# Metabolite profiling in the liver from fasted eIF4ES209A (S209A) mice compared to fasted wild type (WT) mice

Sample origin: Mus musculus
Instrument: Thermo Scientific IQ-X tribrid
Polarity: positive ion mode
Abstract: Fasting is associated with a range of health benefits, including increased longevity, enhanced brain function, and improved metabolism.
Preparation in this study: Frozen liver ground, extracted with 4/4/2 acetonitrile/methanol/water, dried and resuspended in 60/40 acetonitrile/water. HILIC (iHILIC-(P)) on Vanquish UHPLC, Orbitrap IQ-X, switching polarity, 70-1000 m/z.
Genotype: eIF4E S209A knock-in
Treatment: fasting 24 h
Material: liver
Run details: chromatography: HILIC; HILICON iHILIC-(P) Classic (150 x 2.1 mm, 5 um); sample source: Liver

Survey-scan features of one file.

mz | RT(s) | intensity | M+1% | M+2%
334.186 | 399 | 5.6e7 | 17 | 2
146.118 | 399 | 3.0e7 | 7 | -
274.111 | 399 | 5.0e6 | 13 | -
290.160 | 399 | 1.3e6 | 14 | -
161.130 | 399 | 9.7e5 | - | -
259.093 | 399 | 9.3e5 | - | -
123.055 | 399 | 8.5e5 | - | -
485.199 | 399 | 5.1e5 | - | -
240.054 | 399 | 4.8e5 | - | -
276.144 | 401 | 5.0e7 | 13 | 1
104.071 | 401 | 1.6e7 | 4 | -
212.095 | 401 | 1.6e7 | 8 | 4
170.093 | 401 | 8.2e6 | 8 | -
144.102 | 401 | 7.6e6 | 9 | -
171.113 | 401 | 1.7e6 | 11 | -
582.201 | 401 | 1.1e6 | 31 | -
369.214 | 401 | 6.0e5 | - | -
194.085 | 401 | 5.3e5 | - | -
129.066 | 402 | 2.0e7 | 5 | -
371.114 | 402 | 3.7e6 | 15 | -
124.087 | 402 | 1.2e6 | - | -
234.077 | 402 | 6.1e5 | - | -
102.128 | 402 | 4.9e5 | - | -
291.155 | 404 | 7.3e5 | 13 | -
118.086 | 405 | 5.1e7 | 0 | -
100.076 | 405 | 5.5e6 | 4 | -
175.108 | 405 | 4.8e6 | 7 | -
87.044 | 405 | 3.1e6 | - | -
119.090 | 405 | 2.9e6 | 2 | -
262.129 | 405 | 1.9e6 | 13 | -
118.089 | 407 | 7.1e5 | 10 | 31
274.188 | 407 | 6.3e5 | - | -
378.152 | 407 | 5.9e5 | 18 | -
118.091 | 407 | 5.5e5 | 12 | 40
246.145 | 407 | 4.9e5 | 14 | 5
349.118 | 408 | 1.3e7 | 12 | 3
350.102 | 408 | 1.2e6 | 4 | -
357.214 | 408 | 6.0e5 | 20 | -
332.171 | 410 | 6.3e6 | 16 | 2
248.113 | 410 | 5.7e6 | 9 | 2
90.055 | 410 | 2.0e6 | - | -
131.082 | 410 | 6.9e5 | - | -
310.114 | 410 | 5.5e5 | 11 | -
117.066 | 411 | 5.6e6 | 4 | -
364.197 | 411 | 9.4e5 | 16 | -
322.107 | 411 | 9.3e5 | 14 | 5
90.055 | 415 | 1.1e7 | 3 | -
104.071 | 416 | 1.6e7 | 0 | -
320.171 | 416 | 2.3e6 | 14 | 2
234.134 | 416 | 1.4e6 | 9 | -
105.074 | 416 | 7.2e5 | - | -
596.217 | 418 | 1.0e6 | 28 | 9
385.130 | 419 | 1.2e7 | 15 | 3
176.128 | 419 | 1.5e6 | 9 | -
188.103 | 422 | 2.8e6 | 8 | -
74.060 | 422 | 9.7e5 | 3 | -
269.117 | 422 | 8.6e5 | 10 | -
120.066 | 424 | 9.2e6 | 4 | -
501.067 | 424 | 8.4e6 | 11 | 17
751.096 | 424 | 2.5e6 | 22 | 28
258.110 | 424 | 2.2e6 | 8 | -
102.055 | 424 | 1.7e6 | 5 | -
127.021 | 424 | 6.9e5 | - | -
126.016 | 424 | 5.8e5 | - | -
251.037 | 425 | 3.3e7 | 4 | 9
626.081 | 425 | 6.1e6 | 17 | 24
574.095 | 425 | 4.6e6 | 18 | 5
376.052 | 425 | 3.1e6 | 7 | 12
876.110 | 425 | 2.3e6 | 32 | 39
143.049 | 425 | 1.0e6 | 3 | 5
284.080 | 425 | 5.3e5 | 9 | -
126.022 | 426 | 1.1e8 | 2 | 6
290.135 | 426 | 1.9e7 | 11 | 2
108.011 | 426 | 2.7e6 | 3 | 4
129.066 | 426 | 1.2e6 | 7 | -
688.589 | 426 | 5.6e5 | 61 | 16
233.150 | 428 | 7.9e5 | 12 | -
306.155 | 429 | 2.6e7 | 13 | 2
142.086 | 431 | 9.6e5 | 7 | -
144.982 | 432 | 1.5e6 | 5 | 42
241.130 | 432 | 1.2e6 | 10 | -
191.103 | 432 | 9.8e5 | 7 | -
344.147 | 434 | 3.2e6 | 12 | 2
350.181 | 435 | 5.0e7 | 17 | 3
309.130 | 435 | 1.4e7 | 11 | 2
248.095 | 435 | 2.9e6 | 10 | 4
276.192 | 435 | 1.7e6 | 12 | -
291.119 | 435 | 1.1e6 | - | -
247.129 | 435 | 4.9e5 | - | -
132.066 | 437 | 1.3e7 | 5 | -
270.064 | 437 | 2.4e6 | 9 | 5
250.111 | 437 | 2.2e6 | 11 | 17
86.060 | 437 | 6.1e5 | - | -
122.081 | 437 | 5.5e5 | - | -
124.087 | 438 | 6.2e5 | - | -
441.156 | 438 | 4.9e5 | - | -
230.096 | 440 | 1.1e8 | 9 | 5
90.055 | 440 | 2.7e7 | 3 | 1
459.185 | 440 | 4.1e6 | 17 | 9
457.169 | 440 | 3.7e6 | 22 | 10
198.124 | 440 | 1.8e6 | 10 | -
229.088 | 440 | 1.6e6 | - | -
233.113 | 440 | 9.2e5 | 7 | -
170.058 | 440 | 8.4e5 | - | -
441.184 | 440 | 6.2e5 | 21 | -
517.164 | 440 | 6.0e5 | 19 | -
245.107 | 440 | 5.6e5 | - | -
244.075 | 440 | 5.5e5 | - | -
215.070 | 440 | 5.4e5 | - | -
228.098 | 440 | 5.2e5 | - | -
252.078 | 440 | 5.1e5 | - | -
261.102 | 440 | 5.0e5 | - | -
186.106 | 441 | 3.7e6 | 7 | -
231.094 | 441 | 6.2e5 | - | -
132.070 | 441 | 5.6e5 | - | -
361.166 | 443 | 4.8e6 | 13 | 4
230.107 | 443 | 5.2e5 | - | -
132.077 | 444 | 1.6e8 | 0 | -
133.080 | 444 | 7.4e6 | 1 | -
487.199 | 444 | 2.3e6 | 19 | 4
389.180 | 444 | 2.1e6 | 14 | -
133.074 | 444 | 1.6e6 | 5 | -
263.147 | 444 | 9.8e5 | 8 | -
248.113 | 444 | 4.8e5 | 13 | -
258.110 | 446 | 9.6e7 | 8 | 1
90.055 | 446 | 1.0e7 | - | -
104.107 | 446 | 1.8e6 | 4 | -
515.213 | 446 | 1.4e6 | 16 | -
258.126 | 447 | 7.5e5 | - | -
129.066 | 450 | 5.2e6 | 4 | -
110.027 | 450 | 2.0e6 | - | -
204.087 | 450 | 9.9e5 | 7 | -
111.055 | 450 | 8.1e5 | - | -
251.070 | 450 | 7.6e5 | - | -
108.056 | 450 | 7.2e5 | 7 | -
288.075 | 452 | 2.4e7 | 9 | 4
666.133 | 452 | 1.7e6 | 25 | 6
575.143 | 452 | 1.3e6 | 22 | 9
110.071 | 452 | 1.1e6 | 6 | -
186.076 | 452 | 5.7e5 | - | -
559.159 | 453 | 5.6e5 | 24 | -
136.062 | 455 | 2.1e6 | 6 | -
635.138 | 455 | 1.4e6 | 24 | 9
434.145 | 455 | 9.1e5 | 14 | -
348.071 | 456 | 5.8e7 | 11 | 2
130.050 | 458 | 7.2e7 | 5 | 1
84.044 | 458 | 8.3e6 | 4 | -
695.134 | 458 | 4.2e6 | 24 | 6
147.076 | 459 | 1.4e8 | 0 | 1
261.145 | 459 | 3.0e7 | 11 | 1
148.080 | 459 | 8.3e6 | 11 | -
101.071 | 459 | 2.7e6 | 5 | -
133.061 | 461 | 1.0e6 | 5 | -
655.154 | 461 | 9.0e5 | 26 | -
130.054 | 461 | 7.3e5 | 4 | 56
615.175 | 461 | 5.1e5 | 18 | -
308.091 | 462 | 4.7e7 | 10 | 4
189.123 | 462 | 1.7e6 | 8 | -
179.049 | 462 | 1.0e6 | 5 | -
146.093 | 464 | 1.3e6 | 8 | -
308.084 | 465 | 8.9e5 | - | -
198.089 | 465 | 7.0e5 | - | -
148.061 | 466 | 9.8e7 | 5 | 1
664.117 | 466 | 4.6e7 | 25 | 6
90.055 | 466 | 1.5e7 | 4 | -
102.055 | 466 | 4.7e6 | 4 | -
190.119 | 466 | 2.5e6 | 4 | -
266.056 | 466 | 1.7e6 | 5 | -
190.071 | 466 | 1.1e6 | - | -
73.791 | 466 | 9.5e5 | - | -
542.069 | 466 | 6.2e5 | 21 | -
236.095 | 466 | 6.1e5 | - | -
337.080 | 466 | 5.4e5 | 16 | -
132.077 | 468 | 8.5e6 | 4 | 6
123.055 | 468 | 7.6e6 | 7 | -
194.058 | 468 | 1.5e6 | - | -
73.790 | 468 | 5.3e5 | - | -
90.055 | 469 | 1.0e7 | 5 | -
87.044 | 469 | 8.3e5 | - | -
86.060 | 469 | 5.9e5 | - | -
104.071 | 471 | 3.8e6 | 4 | -
168.044 | 471 | 1.6e6 | 3 | 5
160.133 | 471 | 1.2e6 | 7 | -
176.103 | 472 | 1.6e6 | 7 | -
156.077 | 476 | 3.0e7 | 6 | -
212.095 | 476 | 2.1e7 | 7 | 4
110.071 | 476 | 2.3e6 | 4 | -
106.050 | 476 | 2.1e6 | 3 | -
118.086 | 476 | 1.3e6 | 4 | -
76.039 | 476 | 1.1e6 | - | -
194.085 | 476 | 5.7e5 | 8 | -
347.157 | 476 | 5.0e5 | 13 | -
170.093 | 476 | 4.9e5 | 6 | -
222.080 | 477 | 2.4e7 | 8 | 4
205.053 | 477 | 3.1e6 | - | -
433.168 | 477 | 1.6e6 | 18 | 8
145.050 | 477 | 1.3e6 | 5 | -
152.049 | 477 | 5.7e5 | - | -
266.106 | 479 | 6.2e5 | 10 | -
134.045 | 480 | 3.2e6 | 4 | -
